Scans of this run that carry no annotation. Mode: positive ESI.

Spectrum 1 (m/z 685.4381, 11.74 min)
[685.4382, 100.0]

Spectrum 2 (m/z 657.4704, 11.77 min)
[589.4824, 100.0]; [590.4849, 50.0]; [591.4903, 11.1]

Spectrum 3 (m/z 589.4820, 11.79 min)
[310.3144, 4.7]; [327.3423, 6.6]; [587.5531, 13.3]; [589.4819, 100.0]

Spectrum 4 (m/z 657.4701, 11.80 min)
[90.9760, 4.1]; [589.4807, 100.0]; [590.4861, 44.8]; [591.4882, 7.7]

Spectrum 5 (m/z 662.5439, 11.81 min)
[321.2419, 40.6]; [322.2446, 11.2]; [495.2780, 14.3]; [591.4896, 43.8]; [659.4904, 11.2]; [659.5311, 14.0]; [660.5386, 11.9]; [662.5422, 100.0]

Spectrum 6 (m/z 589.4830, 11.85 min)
[309.3182, 2.0]; [310.3122, 16.0]; [311.3175, 1.6]; [327.3382, 2.8]; [587.5502, 5.3]; [589.4816, 100.0]

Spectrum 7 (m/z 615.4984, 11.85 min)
[615.4978, 100.0]; [615.5813, 39.9]

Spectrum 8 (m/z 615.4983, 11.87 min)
[613.5632, 1.6]; [615.4977, 100.0]

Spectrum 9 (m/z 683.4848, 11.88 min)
[615.4984, 100.0]; [616.5028, 46.0]; [617.5027, 7.2]

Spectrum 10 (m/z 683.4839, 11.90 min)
[615.4967, 100.0]; [616.4984, 47.6]; [617.4988, 10.8]

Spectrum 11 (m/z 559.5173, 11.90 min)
[544.5338, 3.7]; [559.5190, 100.0]

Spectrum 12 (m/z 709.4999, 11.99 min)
[641.5170, 100.0]; [642.5148, 45.7]; [643.5176, 5.2]; [706.1365, 7.0]; [706.4786, 5.3]; [706.6157, 13.9]; [707.1706, 5.5]; [707.6254, 4.1]

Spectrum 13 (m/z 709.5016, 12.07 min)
[641.5129, 100.0]; [642.5164, 43.9]; [643.5233, 10.0]; [706.6164, 5.3]

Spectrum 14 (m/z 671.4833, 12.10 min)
[603.4978, 100.0]; [604.4998, 35.8]; [605.5034, 13.6]

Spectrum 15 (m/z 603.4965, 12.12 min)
[601.5291, 13.2]; [603.4984, 100.0]

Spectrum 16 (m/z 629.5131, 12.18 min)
[626.5312, 3.2]; [629.5117, 100.0]

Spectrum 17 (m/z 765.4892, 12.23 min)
[629.5143, 100.0]; [630.5164, 51.9]; [631.5228, 11.4]

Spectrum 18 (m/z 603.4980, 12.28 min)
[313.2731, 2.8]; [601.5198, 3.8]; [603.4975, 100.0]

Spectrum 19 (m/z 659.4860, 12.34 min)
[90.9784, 6.7]; [589.4958, 5.5]; [591.4992, 100.0]; [592.4974, 33.0]; [593.5084, 13.6]; [656.5345, 5.2]

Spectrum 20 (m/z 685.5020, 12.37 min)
[617.5138, 100.0]; [618.5173, 50.9]; [619.5161, 8.6]; [629.5127, 5.4]

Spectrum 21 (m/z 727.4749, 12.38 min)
[591.4987, 100.0]; [592.5055, 32.9]; [593.5121, 8.7]; [656.5371, 7.5]; [685.4356, 14.9]; [686.4398, 6.0]; [725.1451, 7.2]; [725.4847, 6.4]; [725.8311, 7.4]

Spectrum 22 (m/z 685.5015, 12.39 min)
[617.5122, 100.0]; [618.5186, 46.9]; [619.5178, 10.5]

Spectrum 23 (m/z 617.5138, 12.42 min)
[413.9792, 3.1]; [455.9878, 3.4]; [475.9951, 4.5]; [477.9939, 3.4]; [540.0075, 12.2]; [558.0266, 3.6]; [614.5262, 2.6]; [615.5814, 10.0]; [617.5139, 100.0]

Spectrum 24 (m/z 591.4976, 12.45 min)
[307.3058, 4.3]; [308.2958, 13.1]; [310.3055, 4.3]; [325.3307, 5.8]; [589.5676, 13.4]; [591.4985, 100.0]

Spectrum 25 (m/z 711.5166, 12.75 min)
[643.5284, 100.0]; [644.5330, 49.6]; [645.5354, 14.6]

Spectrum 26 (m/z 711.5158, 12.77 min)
[90.9775, 5.1]; [643.5276, 100.0]; [644.5321, 55.9]; [645.5399, 11.9]

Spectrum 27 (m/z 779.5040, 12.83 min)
[631.5344, 4.2]; [643.5268, 100.0]; [644.5352, 57.0]; [645.5348, 10.2]

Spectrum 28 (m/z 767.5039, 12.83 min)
[158.9707, 5.3]; [631.5277, 100.0]; [632.5328, 37.9]; [633.5440, 10.0]; [643.5313, 8.9]; [763.8470, 15.9]; [764.1881, 11.8]; [764.4996, 8.5]

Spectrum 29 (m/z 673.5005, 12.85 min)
[90.9770, 9.3]; [603.5040, 6.1]; [605.5126, 100.0]; [606.5165, 37.1]; [607.5168, 12.1]

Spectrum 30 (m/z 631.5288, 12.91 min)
[628.1030, 6.0]; [628.4385, 4.5]; [628.7708, 2.6]; [629.5268, 3.4]; [629.5749, 4.1]; [631.5269, 100.0]

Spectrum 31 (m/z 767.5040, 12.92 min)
[90.9789, 4.5]; [158.9648, 4.9]; [631.5283, 100.0]; [632.5305, 58.4]; [633.5369, 12.6]

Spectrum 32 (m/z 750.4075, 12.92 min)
[709.3822, 100.0]; [710.3851, 50.3]; [711.3815, 55.3]; [712.3846, 19.4]

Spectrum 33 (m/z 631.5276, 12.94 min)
[628.0992, 4.8]; [628.4332, 6.9]; [629.4736, 3.1]; [629.5797, 4.2]; [631.5279, 100.0]

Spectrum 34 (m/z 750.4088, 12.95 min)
[709.3816, 100.0]; [710.3845, 48.4]; [711.3809, 48.1]; [712.3843, 17.0]

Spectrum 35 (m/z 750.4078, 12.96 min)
[709.3813, 100.0]; [710.3856, 46.1]; [711.3799, 49.2]; [712.3824, 17.6]

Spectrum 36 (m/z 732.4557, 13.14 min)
[120.9643, 5.2]; [164.0063, 10.5]; [167.9806, 8.4]; [185.9886, 4.5]; [200.9491, 4.3]; [207.9959, 5.6]; [226.9555, 4.2]; [252.8769, 3.3]; [299.1924, 4.8]; [413.2065, 13.2]; [478.2326, 8.8]; [573.4882, 5.8]; [593.4587, 3.9]; [595.4723, 10.1]; [689.4240, 4.5]; [693.4477, 4.6]; [730.4180, 3.1]; [732.4548, 100.0]

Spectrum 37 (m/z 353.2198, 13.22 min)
[124.0878, 18.3]; [148.0865, 51.1]; [149.0886, 9.9]; [230.1406, 100.0]; [231.1421, 12.9]; [254.1407, 4.7]

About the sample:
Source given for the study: food metagenome
MS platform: maXis
Method: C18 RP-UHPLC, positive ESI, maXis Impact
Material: ground meat
Extract: ethanol-water (19:1)
Strain: conventional ground beef
Project: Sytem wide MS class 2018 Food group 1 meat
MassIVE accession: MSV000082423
